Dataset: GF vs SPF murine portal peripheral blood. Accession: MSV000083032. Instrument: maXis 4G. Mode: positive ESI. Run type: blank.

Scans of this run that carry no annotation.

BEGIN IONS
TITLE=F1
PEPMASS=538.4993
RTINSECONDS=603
77.009 20
172.861 34
182.002 22
204.006 21
204.865 26
210.093 26
222.945 24
225.050 26
277.178 21
300.926 21
311.163 33
347.189 25
355.025 21
361.121 23
383.043 22
415.097 28
419.116 26
451.062 21
459.248 24
470.199 21
473.080 30
473.117 25
475.110 100
476.104 26
479.406 24
493.122 91
494.119 52
536.581 27
END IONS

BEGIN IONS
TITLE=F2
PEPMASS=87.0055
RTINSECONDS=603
77.002 17
81.936 10
81.999 10
84.018 9
87.006 100
END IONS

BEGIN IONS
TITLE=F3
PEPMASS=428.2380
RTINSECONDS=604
89.062 6
97.071 6
130.930 7
134.108 7
146.975 6
151.940 10
167.058 11
169.091 8
172.990 6
173.134 6
174.988 6
182.962 7
191.058 6
201.048 7
238.090 6
279.894 8
296.110 6
331.127 6
346.158 7
367.199 9
370.210 6
371.187 8
385.206 14
385.254 7
388.783 7
410.273 9
413.219 7
428.239 100
END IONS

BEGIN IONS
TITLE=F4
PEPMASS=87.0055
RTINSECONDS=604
77.004 24
78.001 14
82.994 8
87.005 100
END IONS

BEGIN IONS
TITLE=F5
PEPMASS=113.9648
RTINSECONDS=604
80.998 2
81.996 2
82.926 1
84.948 1
85.944 1
88.975 1
89.952 1
89.967 2
90.003 3
90.948 28
91.003 7
92.002 2
96.978 2
99.006 3
100.003 1
100.943 5
101.006 1
103.011 2
104.008 1
108.015 2
108.959 10
111.017 1
113.965 100
END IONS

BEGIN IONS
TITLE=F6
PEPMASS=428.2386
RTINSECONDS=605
127.075 7
146.974 8
149.046 9
167.057 11
170.997 6
174.149 8
189.967 8
194.164 7
195.037 8
204.874 8
207.961 7
241.070 8
252.862 7
267.268 7
294.153 8
307.251 7
346.175 9
347.104 6
347.201 7
350.839 8
382.183 10
388.189 7
388.223 9
389.221 8
390.224 7
410.269 37
413.282 9
428.239 100
END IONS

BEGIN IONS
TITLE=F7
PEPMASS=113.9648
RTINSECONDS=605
81.996 3
89.968 1
90.001 1
90.949 24
91.002 5
91.950 1
92.000 3
95.974 1
97.067 1
97.970 2
99.007 3
100.007 4
100.944 8
101.006 1
104.008 1
108.012 1
108.959 5
113.965 100
END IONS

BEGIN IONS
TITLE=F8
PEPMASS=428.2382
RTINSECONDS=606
85.104 7
123.118 7
132.962 7
133.055 7
151.023 10
158.976 6
160.966 7
188.022 8
193.034 7
205.017 7
229.014 6
230.962 6
267.108 6
267.263 8
279.099 7
279.182 8
285.872 7
332.117 7
346.156 6
388.220 7
403.219 9
405.225 10
408.261 14
410.270 16
426.090 6
426.208 8
426.232 7
428.233 100
END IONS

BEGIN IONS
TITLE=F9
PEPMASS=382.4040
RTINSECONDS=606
113.066 3
113.962 5
145.043 7
162.104 3
165.091 3
178.084 3
183.012 3
189.964 3
196.967 3
203.048 3
223.973 3
226.044 4
228.845 3
244.122 4
251.047 3
262.961 4
264.930 3
269.043 4
279.260 3
326.165 5
331.216 5
339.089 3
340.357 6
340.389 4
344.137 3
363.326 4
380.383 6
382.405 100
END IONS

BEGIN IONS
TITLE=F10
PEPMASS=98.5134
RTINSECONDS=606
78.000 12
82.998 5
87.005 86
88.005 7
90.948 3
95.012 10
96.011 100
97.013 8
END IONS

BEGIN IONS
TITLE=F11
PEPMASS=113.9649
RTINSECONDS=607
85.996 1
89.961 1
90.005 1
90.949 54
91.003 7
92.005 3
92.997 1
100.007 3
100.945 10
101.006 3
102.011 1
107.027 2
108.960 5
113.965 100
END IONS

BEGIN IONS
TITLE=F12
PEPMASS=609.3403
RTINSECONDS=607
109.067 3
124.082 3
131.069 4
141.168 3
146.040 3
154.984 3
163.084 3
165.088 3
221.037 3
232.131 3
233.096 3
250.173 3
271.122 4
283.263 11
294.748 3
325.223 3
331.209 5
347.189 4
567.413 4
574.260 3
584.220 3
585.429 3
586.414 5
606.894 3
607.319 9
607.402 7
607.464 3
609.338 100
END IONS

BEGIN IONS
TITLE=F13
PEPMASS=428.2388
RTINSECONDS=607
85.103 8
116.962 8
123.118 19
151.040 8
154.033 8
164.988 7
189.026 8
190.957 11
231.110 8
232.867 8
249.842 10
301.114 8
311.169 8
325.897 8
370.389 8
384.656 8
387.126 8
387.228 10
390.214 9
396.096 8
403.207 8
410.253 10
411.227 9
411.275 26
413.177 8
413.232 12
426.244 19
428.242 100
END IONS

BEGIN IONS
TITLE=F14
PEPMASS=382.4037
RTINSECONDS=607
90.952 5
99.082 4
109.104 4
115.078 4
123.118 4
138.986 4
139.003 4
174.140 4
175.024 4
180.060 4
229.018 5
230.106 4
239.234 4
251.164 5
265.070 4
277.088 5
304.026 4
317.771 4
318.131 6
319.108 5
319.756 5
323.178 4
329.219 4
339.355 4
352.167 5
365.184 4
380.368 4
382.407 100
END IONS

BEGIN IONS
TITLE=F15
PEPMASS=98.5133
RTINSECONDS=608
78.000 19
82.997 5
86.008 3
87.005 100
88.004 3
96.011 75
97.010 6
END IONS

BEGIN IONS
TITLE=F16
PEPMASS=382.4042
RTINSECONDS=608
85.029 3
93.070 4
95.017 3
97.108 4
110.910 4
115.961 4
124.119 4
133.973 5
147.088 4
164.897 4
177.005 4
184.948 3
192.958 3
205.000 3
218.007 4
223.959 4
225.877 3
235.031 3
281.250 3
301.044 3
315.167 4
319.104 3
331.219 4
354.237 4
363.306 4
364.319 3
365.805 4
382.405 100
END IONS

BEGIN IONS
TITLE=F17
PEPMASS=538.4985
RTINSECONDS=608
77.008 18
89.063 26
101.096 18
111.080 26
154.964 17
160.010 20
211.092 18
223.058 19
231.880 21
254.060 19
267.899 24
296.109 18
309.182 18
329.183 21
344.142 23
347.190 21
390.794 23
401.271 18
475.110 100
478.133 21
489.198 18
493.116 91
497.299 18
501.169 26
521.370 30
523.419 26
535.272 23
536.611 21
END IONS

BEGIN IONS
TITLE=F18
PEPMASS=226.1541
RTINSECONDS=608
93.073 21
97.969 22
111.986 34
113.965 74
114.960 28
126.986 20
131.992 20
132.966 35
141.960 47
143.946 30
149.020 26
159.970 30
160.969 25
161.970 100
172.990 19
179.984 27
181.156 19
183.953 27
184.947 94
185.075 22
186.080 23
201.973 32
202.974 26
203.137 37
204.968 31
212.147 68
215.971 19
221.151 22
END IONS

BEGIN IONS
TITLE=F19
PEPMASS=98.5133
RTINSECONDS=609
78.000 14
79.001 2
82.998 3
86.006 4
87.006 95
88.006 7
89.963 3
90.950 3
95.013 2
96.010 100
97.011 10
END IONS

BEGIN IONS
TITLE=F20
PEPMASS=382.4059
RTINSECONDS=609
97.102 4
113.966 4
116.965 5
125.022 4
148.934 4
166.947 4
183.100 3
200.987 4
203.965 4
210.092 5
214.960 5
220.004 4
226.888 4
236.999 3
258.918 4
287.052 4
289.043 4
299.213 5
313.710 3
322.157 5
327.196 4
335.119 3
336.947 3
340.390 3
341.113 6
351.090 4
360.247 4
382.406 100
END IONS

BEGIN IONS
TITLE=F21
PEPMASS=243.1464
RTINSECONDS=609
83.048 19
83.088 24
111.984 19
113.964 39
116.978 75
128.972 24
131.976 76
132.972 28
141.963 28
156.011 19
156.953 20
159.971 100
160.966 35
177.984 80
178.977 29
179.982 25
182.951 46
184.008 22
184.949 22
184.979 21
185.081 19
189.958 29
197.140 19
200.089 38
200.994 32
202.969 20
212.124 19
233.067 20
END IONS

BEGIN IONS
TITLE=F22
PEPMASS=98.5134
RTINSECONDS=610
78.000 16
82.999 2
87.005 100
88.005 7
95.013 2
96.011 93
97.012 9
END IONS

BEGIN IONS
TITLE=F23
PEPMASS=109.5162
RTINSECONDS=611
78.000 18
82.998 4
86.008 7
87.005 100
95.013 5
96.011 63
97.011 2
99.014 8
99.949 3
105.016 7
END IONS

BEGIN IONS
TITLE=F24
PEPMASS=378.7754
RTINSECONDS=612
85.101 56
89.061 55
97.103 37
100.078 35
113.080 41
149.132 46
165.024 37
166.042 37
166.949 57
191.964 36
195.134 50
205.930 43
224.928 33
243.977 37
245.968 34
281.106 33
307.919 36
331.214 49
337.062 44
340.122 34
340.363 44
349.000 47
350.162 33
355.193 38
366.767 36
367.269 92
367.768 100
376.282 50
END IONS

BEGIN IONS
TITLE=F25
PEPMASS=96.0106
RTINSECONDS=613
77.001 15
78.000 40
85.012 13
86.007 16
87.005 72
93.000 20
93.079 6
94.001 22
96.011 100
END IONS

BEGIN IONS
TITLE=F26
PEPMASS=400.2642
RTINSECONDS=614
95.089 12
115.961 8
146.972 7
173.132 16
176.948 7
184.021 7
192.911 7
196.014 7
199.041 7
226.069 7
256.039 8
311.292 17
311.949 9
321.322 11
325.993 8
338.341 42
339.345 16
346.996 19
349.271 11
366.994 8
367.266 72
367.767 28
377.270 9
382.249 15
383.252 7
384.248 9
398.183 12
400.267 100
END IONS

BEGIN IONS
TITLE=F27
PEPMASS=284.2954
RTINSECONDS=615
81.060 9
83.086 14
86.096 7
88.079 9
113.131 9
131.002 6
132.030 7
132.995 7
141.000 9
144.961 10
152.964 8
162.989 7
163.145 7
168.993 10
170.874 7
184.946 6
211.110 9
219.879 8
223.241 9
224.003 7
230.046 8
240.285 8
249.087 10
252.130 10
262.046 7
267.273 17
270.095 9
284.295 100
END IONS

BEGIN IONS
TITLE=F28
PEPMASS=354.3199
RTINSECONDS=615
75.027 10
77.007 14
79.022 6
83.087 5
89.044 4
93.038 7
107.051 6
113.080 11
117.075 5
125.135 5
129.076 8
131.090 11
147.084 17
149.102 4
156.995 7
230.149 6
266.888 4
313.293 39
314.303 5
329.176 4
331.119 4
331.303 100
332.302 25
335.295 5
338.338 8
349.314 8
352.180 4
354.322 58
END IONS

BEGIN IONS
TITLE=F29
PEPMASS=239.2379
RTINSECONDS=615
83.088 30
95.087 39
97.100 17
99.086 15
108.959 90
109.101 25
111.984 16
116.974 16
123.074 15
127.980 22
128.963 23
130.966 49
131.980 30
154.980 18
156.011 20
166.955 17
172.007 33
173.981 16
176.959 18
181.927 17
198.185 23
199.978 29
200.117 17
205.095 17
206.143 86
215.150 100
218.011 21
226.156 21
END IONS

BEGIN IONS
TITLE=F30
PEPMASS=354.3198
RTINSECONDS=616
75.027 12
77.007 15
95.017 8
97.047 5
99.063 6
101.044 7
113.081 5
113.132 5
117.074 9
121.069 7
131.091 21
147.084 15
149.098 8
163.115 6
168.003 5
218.995 8
313.294 39
327.155 6
331.120 6
331.305 100
332.307 20
335.303 5
338.339 7
347.188 23
349.125 10
349.315 21
350.314 5
354.318 51
END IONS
